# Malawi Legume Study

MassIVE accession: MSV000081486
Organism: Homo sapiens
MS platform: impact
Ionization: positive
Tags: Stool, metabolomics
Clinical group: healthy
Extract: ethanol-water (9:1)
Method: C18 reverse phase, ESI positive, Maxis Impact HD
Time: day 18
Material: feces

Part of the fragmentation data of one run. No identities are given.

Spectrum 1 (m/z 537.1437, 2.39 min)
120.0810 [87]
187.0116 [124]
205.0179 [292]
223.0285 [418]
224.0320 [84]
241.0380 [782]
242.0451 [116]
259.0534 [126]
264.0477 [103]
288.0475 [111]
371.0826 [1000]
372.0417 [87]
372.0884 [218]
389.0918 [892]
390.0987 [326]
438.1347 [103]
446.0150 [95]
534.2494 [92]

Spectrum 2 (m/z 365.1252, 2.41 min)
111.0736 [512]
147.1160 [561]
195.0371 [512]
206.9134 [610]
220.9911 [610]
223.0333 [707]
236.0251 [585]
237.0254 [610]
241.0342 [634]
263.1246 [585]
267.1440 [512]
285.0250 [536]
319.1566 [585]
329.1073 [585]
338.1141 [536]
345.1707 [1000]
363.0585 [536]
363.1546 [756]

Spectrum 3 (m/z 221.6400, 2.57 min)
100.0750 [48]
107.0478 [1000]
108.0534 [337]
120.9823 [46]
121.0630 [141]
125.0626 [53]
133.0653 [48]
146.9953 [48]
167.0692 [48]
170.9594 [44]
175.0257 [44]
198.9612 [58]
203.0236 [46]
206.1137 [326]
207.1182 [146]
208.8092 [46]
213.1626 [55]
216.9629 [62]

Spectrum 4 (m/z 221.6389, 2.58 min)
100.0735 [68]
107.0492 [1000]
108.0541 [111]
121.0624 [49]
121.1026 [43]
125.0804 [42]
134.8902 [54]
148.0784 [94]
171.0447 [61]
177.0726 [43]
179.1203 [55]
183.0518 [52]
196.9040 [59]
197.9807 [49]
205.1365 [42]
206.1182 [347]
207.1177 [120]
216.9719 [68]

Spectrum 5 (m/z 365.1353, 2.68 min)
111.1161 [97]
120.0827 [83]
158.0235 [86]
159.0624 [107]
164.0595 [104]
186.1439 [80]
198.0787 [121]
202.0128 [76]
221.8754 [86]
233.0633 [83]
252.1380 [76]
255.0455 [100]
271.0101 [73]
276.1682 [97]
302.9451 [73]
307.1805 [83]
341.6736 [97]
365.1381 [1000]

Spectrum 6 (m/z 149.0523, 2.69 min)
86.0612 [312]
102.0354 [547]
105.0332 [1000]
121.0316 [422]
130.0032 [406]
134.1554 [547]
144.0442 [359]

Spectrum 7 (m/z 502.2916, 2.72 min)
113.1137 [93]
125.0316 [110]
195.0746 [114]
236.1265 [338]
259.0874 [121]
300.0192 [93]
307.1182 [121]
344.9628 [97]
364.7604 [124]
367.1808 [93]
392.0786 [121]
392.1122 [93]
418.4173 [110]
427.9468 [93]
448.9094 [100]
470.1580 [103]
485.2481 [103]
502.2963 [1000]

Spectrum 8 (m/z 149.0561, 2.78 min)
98.9769 [36]
105.0332 [177]
124.9951 [51]
130.0838 [43]
131.9751 [45]
145.9724 [70]
149.0587 [1000]

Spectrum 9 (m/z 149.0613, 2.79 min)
78.0460 [56]
103.0273 [54]
105.0330 [176]
106.0394 [54]
112.0367 [34]
121.9910 [46]
125.0321 [36]
130.0117 [37]
130.0874 [58]
132.1045 [54]
149.0600 [1000]

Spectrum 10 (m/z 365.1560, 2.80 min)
105.0395 [540]
117.0903 [760]
126.0338 [700]
142.1042 [560]
143.1166 [520]
163.0618 [640]
179.0152 [1000]
182.0899 [720]
197.8654 [820]
197.9999 [760]
247.1187 [540]
275.7834 [660]
303.9626 [540]
317.0671 [640]
329.1095 [620]
331.0099 [540]
342.1171 [560]
352.9458 [520]

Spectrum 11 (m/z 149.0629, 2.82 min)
78.9965 [81]
84.0447 [114]
104.0089 [91]
105.0328 [241]
106.0247 [78]
129.0200 [85]
130.0089 [65]
130.0863 [59]
131.9996 [78]
149.0614 [1000]

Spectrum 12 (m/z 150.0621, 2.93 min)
105.0340 [1000]
106.0377 [210]
107.9443 [135]
122.0188 [218]
127.0308 [210]
136.9892 [195]
146.0303 [180]
150.0645 [383]

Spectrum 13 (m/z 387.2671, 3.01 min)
107.0863 [92]
137.0600 [89]
137.1051 [112]
178.0407 [83]
189.8839 [99]
191.0401 [92]
205.1303 [1000]
206.1366 [145]
229.9790 [112]
248.0844 [102]
256.0536 [89]
277.0288 [92]
285.1048 [99]
318.1403 [109]
327.9923 [99]
333.0049 [96]
367.2124 [182]
384.7156 [102]

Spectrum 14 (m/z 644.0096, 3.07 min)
75.0461 [97]
283.1349 [85]
368.9185 [88]
408.1120 [100]
422.0887 [82]
459.4119 [109]
475.0811 [125]
478.7344 [85]
521.1364 [97]
522.8362 [97]
530.0759 [94]
541.7220 [94]
558.5630 [119]
608.0225 [103]
635.0962 [97]
641.0172 [100]
641.2147 [85]
644.0103 [1000]

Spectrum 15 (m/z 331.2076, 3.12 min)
105.0399 [69]
149.0599 [722]
150.0608 [102]
167.0438 [125]
196.0724 [69]
203.1076 [75]
224.9943 [49]
242.9378 [44]
265.8998 [44]
271.0003 [51]
271.1402 [38]
285.1284 [38]
291.0599 [53]
306.9467 [47]
308.8872 [53]
329.1330 [47]
329.1944 [227]
331.2102 [1000]

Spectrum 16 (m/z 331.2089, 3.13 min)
79.0546 [20]
113.1406 [22]
149.0592 [281]
150.0627 [64]
174.9924 [20]
187.1005 [23]
211.1515 [20]
235.0967 [20]
272.0809 [21]
284.0497 [41]
285.1273 [20]
293.1319 [20]
305.9276 [20]
326.9938 [31]
327.1154 [25]
329.0454 [20]
329.1923 [99]
331.2102 [1000]

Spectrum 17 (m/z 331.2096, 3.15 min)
85.0026 [21]
109.0998 [19]
125.0923 [17]
138.0912 [21]
149.0596 [369]
150.0623 [34]
157.0208 [21]
179.9796 [22]
185.0453 [19]
211.1786 [17]
234.1734 [19]
258.9411 [20]
265.1428 [18]
281.0390 [18]
292.1378 [22]
310.9251 [20]
329.1968 [19]
331.2100 [1000]

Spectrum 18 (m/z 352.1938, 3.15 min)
124.0737 [55]
136.0786 [91]
137.0808 [52]
164.0697 [526]
165.0747 [160]
182.0562 [47]
182.0810 [1000]
183.0835 [100]

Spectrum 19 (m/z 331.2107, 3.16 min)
116.0075 [21]
125.0813 [19]
139.9744 [25]
140.0503 [32]
149.0275 [19]
149.0603 [447]
150.0630 [21]
195.0208 [32]
247.0300 [22]
272.0312 [24]
289.0241 [28]
293.2240 [23]
298.1413 [19]
308.9240 [24]
318.1370 [21]
328.9825 [29]
329.1952 [84]
331.2085 [1000]

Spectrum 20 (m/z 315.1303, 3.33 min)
89.0232 [63]
105.0346 [104]
148.0780 [40]
149.0593 [1000]
150.0624 [271]
161.1381 [40]
178.1111 [40]
188.0366 [43]
220.1344 [40]
254.1039 [42]
262.9948 [56]
263.7352 [43]
264.0555 [45]
270.1238 [40]
287.0773 [42]
301.9605 [46]
315.1323 [74]

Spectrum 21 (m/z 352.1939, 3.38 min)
119.0790 [76]
124.0724 [172]
136.0761 [106]
150.0668 [64]
164.0718 [439]
165.0789 [129]
182.0451 [64]
182.0806 [1000]
215.0298 [92]
237.0482 [64]
243.0715 [69]
254.9497 [62]
263.0603 [62]
268.9740 [60]
286.0254 [60]
290.0010 [115]
296.1659 [71]
326.9663 [80]

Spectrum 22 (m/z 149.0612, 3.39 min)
79.0030 [47]
90.9049 [47]
105.0327 [239]
116.9953 [36]
117.0496 [47]
120.0245 [40]
126.9999 [35]
130.0067 [92]
130.0868 [49]
132.0054 [50]
132.9613 [42]
137.0279 [55]
138.0292 [66]
149.0614 [1000]

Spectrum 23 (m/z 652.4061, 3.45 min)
174.1143 [59]
336.0836 [61]
337.1028 [1000]
338.1030 [297]
346.9386 [70]
363.1832 [63]
400.0027 [67]
412.3224 [143]
426.8134 [59]
443.3165 [180]
472.3464 [123]
473.3519 [102]
498.2231 [84]
519.2009 [59]
536.0138 [68]
596.2629 [65]
610.1951 [65]
652.4150 [114]

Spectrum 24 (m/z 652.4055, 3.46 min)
255.2129 [66]
337.0454 [66]
337.1079 [1000]
338.1087 [148]
363.0605 [56]
399.4043 [70]
401.0785 [76]
412.3329 [103]
413.3254 [71]
434.9573 [56]
444.3171 [158]
460.2058 [53]
472.3436 [123]
473.3574 [61]
510.3170 [71]
518.2018 [55]
574.9956 [71]
652.4041 [73]

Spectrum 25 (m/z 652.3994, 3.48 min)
273.2256 [203]
311.2328 [122]
315.0580 [115]
325.0707 [137]
336.9543 [109]
337.0426 [112]
337.1040 [1000]
338.1062 [209]
352.9125 [115]
363.0472 [109]
391.0345 [106]
392.4622 [109]
412.3218 [118]
472.3213 [106]
472.3501 [162]
499.3931 [112]
570.3066 [109]
573.0819 [128]

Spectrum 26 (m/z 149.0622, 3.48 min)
105.0326 [217]
107.0721 [74]
115.9956 [58]
132.0027 [168]
149.0584 [1000]

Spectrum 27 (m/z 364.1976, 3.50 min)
136.0626 [48]
150.0547 [349]
151.0565 [46]
164.0733 [141]
165.0724 [41]
192.0658 [58]
193.0671 [55]
210.0679 [52]
225.1011 [58]
238.1087 [1000]
239.1093 [208]
240.1070 [47]
272.1536 [41]
278.9045 [41]

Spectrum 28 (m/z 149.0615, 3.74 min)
98.0173 [61]
105.0323 [259]
107.0885 [67]
113.0192 [57]
130.0106 [76]
132.0995 [67]
133.0532 [55]
144.9809 [40]
149.0605 [1000]

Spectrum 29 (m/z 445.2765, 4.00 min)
95.0544 [95]
108.0537 [71]
133.0991 [79]
140.0630 [84]
165.1306 [79]
211.0387 [71]
211.0961 [82]
229.2011 [76]
315.0328 [82]
326.0452 [71]
351.6808 [92]
380.9854 [73]
383.1528 [76]
414.2856 [76]
442.7003 [109]
443.1602 [73]
443.3348 [103]
445.2752 [1000]

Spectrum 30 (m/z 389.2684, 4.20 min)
145.1030 [112]
147.1135 [116]
155.0845 [100]
167.0632 [88]
170.1061 [104]
187.1464 [109]
196.1220 [135]
209.1331 [219]
245.1554 [221]
246.1568 [104]
335.2418 [249]
353.2506 [1000]
354.2185 [112]
354.2539 [97]
355.2646 [112]
371.2550 [352]
373.2736 [271]
389.2635 [625]

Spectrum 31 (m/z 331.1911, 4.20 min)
97.0653 [64]
130.0157 [91]
149.0576 [1000]
150.0642 [182]
186.8718 [131]
188.0786 [141]
203.1067 [128]
204.0965 [77]
215.1062 [115]
219.1035 [81]
234.9259 [71]
239.1143 [67]
240.0027 [168]
272.0522 [67]
285.1102 [77]
314.2768 [71]
323.2612 [74]
327.0518 [81]

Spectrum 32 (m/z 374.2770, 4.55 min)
145.1010 [63]
159.1173 [48]
199.1479 [41]
213.1630 [46]
227.1803 [49]
239.1796 [112]
245.1547 [63]
254.2030 [56]
337.2561 [79]
355.2637 [1000]
356.2672 [265]
374.2766 [120]

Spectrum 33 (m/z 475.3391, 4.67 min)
125.0213 [61]
168.9381 [72]
172.9384 [55]
173.1367 [57]
190.9575 [51]
292.1449 [80]
299.1400 [72]
315.1578 [70]
321.9403 [51]
367.2444 [55]
387.2394 [61]
424.0245 [57]
431.2455 [203]
467.2810 [55]
468.2670 [63]
473.3177 [70]
473.3515 [61]
475.3391 [1000]

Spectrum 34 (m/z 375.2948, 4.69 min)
79.0527 [103]
84.0841 [116]
147.1203 [166]
165.0828 [140]
175.1472 [103]
195.1407 [229]
196.1432 [136]
201.1651 [140]
213.1108 [96]
215.1783 [120]
265.1482 [96]
275.1986 [110]
355.2489 [150]
357.1511 [96]
357.2787 [1000]
358.2849 [113]
359.2800 [120]
375.2975 [169]

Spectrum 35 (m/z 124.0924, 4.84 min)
78.0283 [522]
83.0631 [1000]
84.0662 [544]
84.9606 [479]

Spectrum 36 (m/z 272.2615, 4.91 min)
102.0859 [76]
109.0996 [82]
125.0368 [70]
141.0008 [55]
161.1289 [61]
168.9939 [85]
178.0043 [70]
195.0557 [111]
203.0440 [93]
220.0224 [58]
244.8937 [67]
247.9459 [73]
254.2493 [262]
255.2546 [122]
269.1292 [64]
270.1333 [67]
270.2863 [76]
272.2592 [1000]

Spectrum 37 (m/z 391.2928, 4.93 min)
119.0839 [118]
135.1129 [106]
145.0997 [99]
147.1210 [185]
149.1336 [356]
215.1845 [89]
227.1901 [94]
309.2578 [471]
310.2629 [151]
319.2493 [120]
327.2708 [94]
337.2517 [190]
355.2645 [1000]
356.2664 [233]
373.2764 [858]
374.2788 [298]
375.2895 [103]
381.2892 [111]

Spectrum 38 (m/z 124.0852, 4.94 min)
80.0518 [39]
84.9603 [42]
90.9477 [36]
109.0365 [63]
124.0881 [1000]

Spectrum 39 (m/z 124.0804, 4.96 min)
84.0460 [542]
84.9587 [1000]
102.9710 [583]

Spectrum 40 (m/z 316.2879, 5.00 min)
76.9306 [67]
81.0727 [56]
95.0893 [50]
149.0615 [1000]
150.0636 [223]
151.0676 [63]
179.0018 [50]
202.0195 [69]
228.9265 [50]
231.1401 [92]
248.0704 [56]
257.0865 [52]
280.2657 [54]
283.2393 [75]
297.1315 [65]
298.2712 [86]
300.1162 [52]
316.2835 [213]

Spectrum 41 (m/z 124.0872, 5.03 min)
123.0930 [211]
124.0186 [125]
124.0385 [57]
124.0563 [55]
124.0871 [1000]

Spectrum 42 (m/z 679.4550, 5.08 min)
243.2022 [60]
291.1541 [56]
330.1481 [68]
337.0256 [64]
337.1031 [126]
358.1293 [62]
365.1426 [112]
366.1324 [66]
368.2276 [58]
449.3945 [56]
513.1330 [58]
553.2348 [66]
555.8177 [68]
584.7397 [58]
616.3568 [62]
617.0048 [56]
630.8856 [68]
679.4554 [1000]

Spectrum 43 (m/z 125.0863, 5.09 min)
83.0496 [273]
84.9583 [1000]
98.0214 [382]

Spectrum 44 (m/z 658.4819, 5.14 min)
115.0702 [109]
117.0657 [113]
117.0909 [1000]
118.0916 [89]
131.0506 [109]
175.1329 [519]
233.1765 [338]
272.9656 [92]
286.8618 [102]
291.2090 [235]
348.8104 [89]
360.8620 [89]
465.0881 [106]
469.8076 [89]
551.7721 [99]
619.0521 [96]
634.6622 [89]
654.8259 [92]

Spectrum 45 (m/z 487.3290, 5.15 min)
159.0108 [76]
160.9890 [60]
214.0017 [66]
267.1407 [123]
303.1381 [85]
345.0470 [82]
389.9750 [66]
391.0153 [110]
414.2696 [63]
431.2933 [94]
443.0653 [76]
446.2123 [66]
458.7267 [88]
467.2591 [66]
484.2890 [72]
485.0740 [72]
485.3853 [91]
487.3263 [1000]

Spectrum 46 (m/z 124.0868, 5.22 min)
123.0520 [35]
123.0934 [28]
124.0379 [128]
124.0872 [1000]

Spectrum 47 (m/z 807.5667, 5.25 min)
336.9785 [91]
379.9128 [159]
413.2409 [112]
413.2719 [108]
415.1705 [112]
415.2821 [1000]
415.3435 [95]
416.2914 [358]
433.3018 [122]
467.2740 [132]
473.2601 [105]
508.1688 [91]
540.2276 [115]
630.3596 [91]
632.1030 [112]
693.6797 [112]
713.0375 [101]
807.5745 [186]

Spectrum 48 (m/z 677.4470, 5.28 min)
237.0225 [63]
271.1553 [61]
307.1328 [73]
328.0351 [70]
329.2318 [70]
337.1110 [195]
338.1179 [59]
365.1372 [117]
373.2373 [96]
386.9394 [56]
393.2276 [66]
518.0086 [66]
520.1600 [61]
549.9908 [59]
555.5881 [56]
559.7480 [75]
576.8471 [56]
677.4468 [1000]

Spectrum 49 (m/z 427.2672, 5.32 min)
75.0467 [49]
85.1003 [49]
103.0484 [51]
108.0809 [55]
109.0980 [47]
120.0452 [47]
132.9281 [49]
159.0054 [59]
165.0995 [63]
243.0347 [51]
254.2526 [154]
282.2043 [49]
285.2435 [1000]
286.2477 [81]
359.2221 [61]
365.2076 [152]
408.2507 [286]
409.2472 [49]

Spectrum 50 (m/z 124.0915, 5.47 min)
81.0691 [1000]
84.0543 [895]

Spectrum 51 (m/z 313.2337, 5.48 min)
105.0336 [134]
131.0847 [118]
136.9326 [51]
149.0588 [816]
150.0625 [133]
186.9878 [46]
189.1159 [44]
192.8860 [46]
211.1278 [48]
212.2045 [60]
226.2368 [48]
247.0027 [42]
259.2085 [57]
265.2616 [53]
288.9166 [48]
293.2137 [148]
311.1088 [72]
313.2358 [1000]

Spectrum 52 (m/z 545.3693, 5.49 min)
134.0971 [54]
161.9999 [64]
187.0908 [58]
213.0469 [54]
213.9992 [58]
230.9407 [70]
255.7441 [68]
317.8429 [70]
337.1016 [54]
370.1278 [56]
439.2757 [60]
480.7111 [44]
506.3754 [50]
507.3836 [48]
542.3147 [46]
543.2567 [62]
543.3546 [54]
545.3660 [1000]

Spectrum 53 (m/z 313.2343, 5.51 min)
83.0911 [63]
93.0718 [49]
95.0521 [40]
105.0341 [123]
106.0739 [56]
131.0853 [47]
133.0249 [49]
149.0584 [907]
168.1197 [58]
171.0768 [49]
192.0578 [37]
201.1244 [37]
229.1136 [49]
279.2320 [39]
293.1536 [67]
293.2069 [311]
308.9169 [42]
313.2362 [1000]

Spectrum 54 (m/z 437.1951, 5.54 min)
115.0841 [58]
123.1199 [49]
138.0613 [48]
140.0680 [83]
157.0597 [67]
195.1151 [51]
213.1354 [69]
216.0633 [72]
229.2229 [55]
294.8961 [48]
297.2360 [115]
299.0162 [53]
299.2592 [1000]
300.2646 [99]
381.0595 [51]
422.2703 [51]
423.3382 [76]
437.1898 [459]

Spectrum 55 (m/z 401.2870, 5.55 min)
95.0872 [87]
97.0641 [61]
112.9994 [58]
161.0086 [68]
173.0569 [82]
186.0972 [75]
210.1163 [111]
214.0528 [77]
219.2140 [75]
221.0883 [65]
273.1242 [85]
293.1758 [61]
320.1436 [61]
369.0164 [68]
394.1917 [119]
399.1190 [63]
399.3115 [114]
401.2898 [1000]

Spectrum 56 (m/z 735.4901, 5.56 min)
117.0953 [71]
197.0267 [77]
304.9459 [77]
353.0002 [77]
372.9657 [77]
421.1987 [97]
421.2439 [90]
484.0929 [84]
493.0175 [77]
493.0553 [90]
501.1314 [71]
593.1053 [77]
604.9107 [71]
637.3939 [90]
681.1819 [84]
692.0054 [74]
733.0735 [81]
735.4890 [1000]

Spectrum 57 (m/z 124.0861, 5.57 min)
109.0371 [32]
124.0869 [1000]

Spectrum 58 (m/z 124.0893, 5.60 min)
83.0594 [39]
84.0447 [46]
84.0633 [35]
97.0783 [35]
102.9717 [38]
108.9593 [27]
124.0867 [1000]

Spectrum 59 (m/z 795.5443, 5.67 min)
77.0865 [14]
117.0907 [11]
177.0780 [11]
231.0396 [11]
405.2931 [10]
431.0164 [13]
463.0998 [15]
667.8017 [14]
695.2201 [11]
711.1900 [14]
748.1831 [14]
776.5172 [11]
779.0217 [11]
791.6078 [20]
792.5855 [32]
793.5495 [13]
793.5864 [12]
795.5474 [1000]

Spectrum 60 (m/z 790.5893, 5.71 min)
90.9791 [684]
117.0840 [974]
184.0767 [763]
233.1742 [1000]
319.2276 [632]
345.0574 [605]
397.6915 [553]
427.0061 [921]
452.9625 [790]
463.1241 [632]
465.3548 [632]
481.4144 [711]
495.2932 [921]
674.6521 [1000]
693.1966 [579]
703.0258 [579]
707.5667 [632]
773.7968 [790]

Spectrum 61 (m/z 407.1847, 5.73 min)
95.0512 [68]
124.0566 [103]
140.0590 [65]
165.0708 [87]
183.1157 [58]
184.0755 [77]
195.1229 [52]
204.0551 [106]
221.1338 [65]
301.1547 [90]
327.2646 [90]
335.0501 [103]
337.0971 [77]
349.2014 [58]
353.2324 [77]
392.1356 [58]
396.0302 [90]
407.1839 [1000]

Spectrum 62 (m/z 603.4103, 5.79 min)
126.0285 [85]
154.0924 [85]
184.9497 [88]
227.0171 [73]
272.1227 [85]
329.9388 [73]
337.1092 [134]
341.3079 [116]
431.2785 [76]
448.8758 [79]
496.8131 [76]
499.1863 [104]
556.0694 [82]
561.3546 [76]
569.5261 [82]
601.3293 [98]
601.3927 [119]
603.4062 [1000]

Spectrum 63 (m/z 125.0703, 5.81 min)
84.9576 [1000]
85.0418 [551]

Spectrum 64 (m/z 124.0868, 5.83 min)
83.0651 [55]
84.0475 [70]
107.0579 [39]
124.0866 [1000]

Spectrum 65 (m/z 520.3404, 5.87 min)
104.1103 [147]
104.1373 [98]
105.1116 [82]
142.0299 [64]
167.9666 [85]
172.0435 [90]
184.0769 [1000]
185.0755 [62]
311.1441 [67]
350.1650 [70]
423.2586 [72]
441.8582 [72]
447.2895 [72]
462.2151 [64]
474.8384 [72]
481.1195 [72]
502.3246 [64]
520.3467 [907]

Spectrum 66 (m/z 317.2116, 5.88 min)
81.0677 [50]
102.0974 [87]
106.0341 [60]
142.0650 [104]
149.0604 [1000]
150.0610 [89]
176.1162 [60]
181.1198 [50]
191.9737 [52]
201.1444 [52]
230.0134 [52]
254.0178 [52]
268.3091 [69]
287.0222 [89]
298.3103 [67]
299.0574 [52]
315.3021 [55]
317.2125 [734]

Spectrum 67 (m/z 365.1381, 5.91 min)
80.9482 [108]
99.1159 [68]
117.0954 [50]
130.0781 [65]
201.1282 [60]
217.0600 [58]
221.0549 [45]
223.0114 [65]
243.0977 [48]
259.0752 [95]
302.1699 [48]
305.2805 [63]
308.8802 [68]
315.0634 [43]
340.0244 [58]
349.2725 [60]
349.3258 [53]
365.1356 [1000]

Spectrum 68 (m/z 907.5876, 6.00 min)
98.9865 [44]
168.0472 [44]
282.2794 [126]
295.1996 [42]
301.9270 [47]
304.9414 [42]
310.1135 [42]
313.2758 [410]
314.2816 [89]
337.1191 [54]
394.2430 [44]
454.2965 [1000]
455.2556 [66]
455.2931 [177]
456.2980 [98]
764.8821 [51]
775.0787 [44]
859.0627 [44]

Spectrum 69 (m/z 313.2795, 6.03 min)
105.0315 [83]
123.0429 [89]
125.0290 [79]
136.9339 [92]
141.0695 [96]
149.0600 [1000]
150.0653 [79]
170.9936 [92]
179.1427 [79]
239.2169 [76]
257.2557 [79]
278.2861 [89]
279.2655 [83]
284.3061 [155]
285.2908 [79]
289.0640 [89]
311.2194 [86]
313.2785 [383]

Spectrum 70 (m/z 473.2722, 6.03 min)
109.1005 [50]
120.9689 [161]
195.0049 [134]
301.0263 [43]
308.2899 [43]
312.9976 [50]
313.2746 [219]
314.2790 [98]
415.2296 [68]
433.0857 [43]
433.2351 [1000]
434.2359 [140]
451.7545 [63]
467.2194 [43]
471.3369 [73]

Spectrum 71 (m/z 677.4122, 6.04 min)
83.0872 [89]
290.1452 [68]
299.1413 [78]
336.9202 [78]
338.1154 [73]
364.9154 [84]
365.1914 [81]
422.3456 [73]
472.0760 [73]
537.6726 [68]
538.5172 [316]
577.2111 [84]
585.4759 [76]
627.0345 [71]
631.4133 [238]
659.3996 [89]
675.4282 [109]
677.4142 [1000]

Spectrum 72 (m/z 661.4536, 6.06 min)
226.9569 [62]
228.9999 [60]
229.1584 [99]
274.1725 [72]
281.1807 [62]
310.7825 [65]
331.2245 [72]
337.1050 [70]
380.7308 [94]
448.1397 [103]
454.2862 [79]
497.9782 [70]
498.2599 [111]
523.4976 [101]
546.1974 [62]
589.3268 [77]
619.4067 [96]
661.4504 [1000]

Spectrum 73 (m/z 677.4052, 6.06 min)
216.0407 [81]
236.8301 [91]
268.2620 [88]
269.0461 [84]
295.9297 [151]
329.0168 [108]
365.1243 [162]
512.6126 [104]
536.5354 [88]
537.4988 [135]
538.5318 [125]
630.1475 [94]
631.4123 [276]
633.4088 [84]
651.9757 [84]
674.9001 [121]
675.6141 [98]
677.4141 [1000]

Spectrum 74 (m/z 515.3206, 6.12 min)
101.0597 [23]
104.0897 [22]
104.1109 [45]
155.0437 [19]
160.9830 [20]
181.0807 [19]
242.2833 [43]
253.9196 [19]
293.2018 [23]
313.2814 [21]
437.1209 [19]
459.2454 [68]
460.2521 [45]
464.3399 [19]
512.8349 [22]
513.2258 [48]
513.4780 [34]
515.3202 [1000]
